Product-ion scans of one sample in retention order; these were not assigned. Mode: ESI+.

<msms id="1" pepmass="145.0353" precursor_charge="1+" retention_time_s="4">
<peaks>
  <p mz="84.9598" intensity="11"/>
  <p mz="97.0076" intensity="6"/>
  <p mz="103.9558" intensity="3"/>
  <p mz="104.0089" intensity="5"/>
  <p mz="121.9662" intensity="18"/>
  <p mz="122.0194" intensity="100"/>
  <p mz="126.9555" intensity="4"/>
</peaks>
</msms>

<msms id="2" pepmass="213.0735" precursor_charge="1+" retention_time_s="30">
<peaks>
  <p mz="55.9348" intensity="7"/>
  <p mz="88.0757" intensity="31"/>
  <p mz="154.9415" intensity="10"/>
  <p mz="172.9516" intensity="6"/>
  <p mz="183.9102" intensity="8"/>
  <p mz="188.9246" intensity="11"/>
  <p mz="195.0611" intensity="8"/>
  <p mz="213.0736" intensity="100"/>
</peaks>
</msms>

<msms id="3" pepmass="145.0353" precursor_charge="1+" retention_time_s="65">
<peaks>
  <p mz="84.9599" intensity="11"/>
  <p mz="97.0076" intensity="6"/>
  <p mz="104.0083" intensity="6"/>
  <p mz="121.9663" intensity="8"/>
  <p mz="122.0192" intensity="100"/>
</peaks>
</msms>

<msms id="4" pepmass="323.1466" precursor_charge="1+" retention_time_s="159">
<peaks>
  <p mz="74.9830" intensity="4"/>
  <p mz="124.8948" intensity="4"/>
  <p mz="127.9576" intensity="4"/>
  <p mz="196.9525" intensity="28"/>
  <p mz="214.9626" intensity="8"/>
  <p mz="245.8444" intensity="4"/>
  <p mz="268.8952" intensity="5"/>
  <p mz="276.9185" intensity="7"/>
  <p mz="294.9284" intensity="21"/>
  <p mz="305.1367" intensity="7"/>
  <p mz="323.1455" intensity="100"/>
</peaks>
</msms>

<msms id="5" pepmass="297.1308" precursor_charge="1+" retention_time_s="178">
<peaks>
  <p mz="81.0283" intensity="3"/>
  <p mz="84.9598" intensity="4"/>
  <p mz="232.9285" intensity="18"/>
  <p mz="250.9391" intensity="4"/>
  <p mz="297.1304" intensity="100"/>
</peaks>
</msms>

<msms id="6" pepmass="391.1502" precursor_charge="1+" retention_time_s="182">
<peaks>
  <p mz="50.9098" intensity="3"/>
  <p mz="52.9983" intensity="4"/>
  <p mz="101.1078" intensity="4"/>
  <p mz="114.8599" intensity="4"/>
  <p mz="142.8904" intensity="4"/>
  <p mz="152.0708" intensity="100"/>
  <p mz="166.0502" intensity="10"/>
  <p mz="180.0659" intensity="28"/>
  <p mz="222.0753" intensity="5"/>
  <p mz="243.1120" intensity="4"/>
  <p mz="271.1076" intensity="8"/>
  <p mz="299.1042" intensity="16"/>
  <p mz="331.1290" intensity="5"/>
  <p mz="391.1451" intensity="8"/>
</peaks>
</msms>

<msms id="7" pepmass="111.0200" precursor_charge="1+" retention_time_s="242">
<peaks>
  <p mz="55.0547" intensity="3"/>
  <p mz="69.9342" intensity="3"/>
  <p mz="70.9421" intensity="49"/>
  <p mz="70.9581" intensity="11"/>
  <p mz="77.9990" intensity="8"/>
  <p mz="78.9990" intensity="3"/>
  <p mz="79.0545" intensity="7"/>
  <p mz="81.0699" intensity="2"/>
  <p mz="87.0042" intensity="35"/>
  <p mz="88.0043" intensity="100"/>
  <p mz="88.9524" intensity="13"/>
  <p mz="89.0020" intensity="29"/>
  <p mz="97.0096" intensity="38"/>
  <p mz="98.0072" intensity="6"/>
</peaks>
</msms>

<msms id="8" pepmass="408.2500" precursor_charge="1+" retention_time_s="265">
<peaks>
  <p mz="58.0305" intensity="5"/>
  <p mz="151.8170" intensity="5"/>
  <p mz="201.7857" intensity="6"/>
  <p mz="408.2443" intensity="100"/>
</peaks>
</msms>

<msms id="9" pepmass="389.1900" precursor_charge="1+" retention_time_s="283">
<peaks>
  <p mz="118.9327" intensity="8"/>
  <p mz="200.8442" intensity="7"/>
  <p mz="389.1922" intensity="100"/>
</peaks>
</msms>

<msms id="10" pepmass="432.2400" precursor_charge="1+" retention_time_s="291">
<peaks>
  <p mz="71.9465" intensity="8"/>
  <p mz="120.0079" intensity="8"/>
  <p mz="143.1546" intensity="9"/>
  <p mz="432.2449" intensity="100"/>
</peaks>
</msms>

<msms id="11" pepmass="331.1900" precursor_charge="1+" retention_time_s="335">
<peaks>
  <p mz="55.0546" intensity="11"/>
  <p mz="69.0700" intensity="5"/>
  <p mz="71.0861" intensity="6"/>
  <p mz="81.0701" intensity="8"/>
  <p mz="85.0647" intensity="7"/>
  <p mz="86.1145" intensity="5"/>
  <p mz="91.0543" intensity="6"/>
  <p mz="93.0696" intensity="7"/>
  <p mz="95.0493" intensity="6"/>
  <p mz="99.0803" intensity="7"/>
  <p mz="101.0599" intensity="6"/>
  <p mz="104.9520" intensity="6"/>
  <p mz="125.0966" intensity="8"/>
  <p mz="143.0851" intensity="7"/>
  <p mz="168.0647" intensity="6"/>
  <p mz="189.1117" intensity="7"/>
  <p mz="223.0921" intensity="7"/>
  <p mz="234.8136" intensity="5"/>
  <p mz="241.1214" intensity="5"/>
  <p mz="253.1950" intensity="7"/>
  <p mz="281.1933" intensity="6"/>
  <p mz="299.1997" intensity="10"/>
  <p mz="313.2147" intensity="6"/>
  <p mz="331.1880" intensity="100"/>
</peaks>
</msms>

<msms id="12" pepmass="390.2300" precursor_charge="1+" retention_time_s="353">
<peaks>
  <p mz="52.0578" intensity="3"/>
  <p mz="71.0719" intensity="4"/>
  <p mz="119.9193" intensity="3"/>
  <p mz="327.2811" intensity="4"/>
  <p mz="390.2337" intensity="100"/>
</peaks>
</msms>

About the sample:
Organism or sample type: Mus musculus
MS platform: Q Exactive
Preparation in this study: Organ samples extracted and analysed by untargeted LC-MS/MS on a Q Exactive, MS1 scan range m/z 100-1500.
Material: blood
Sex: female
Data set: ABX 3D Mouse Plates 22-28
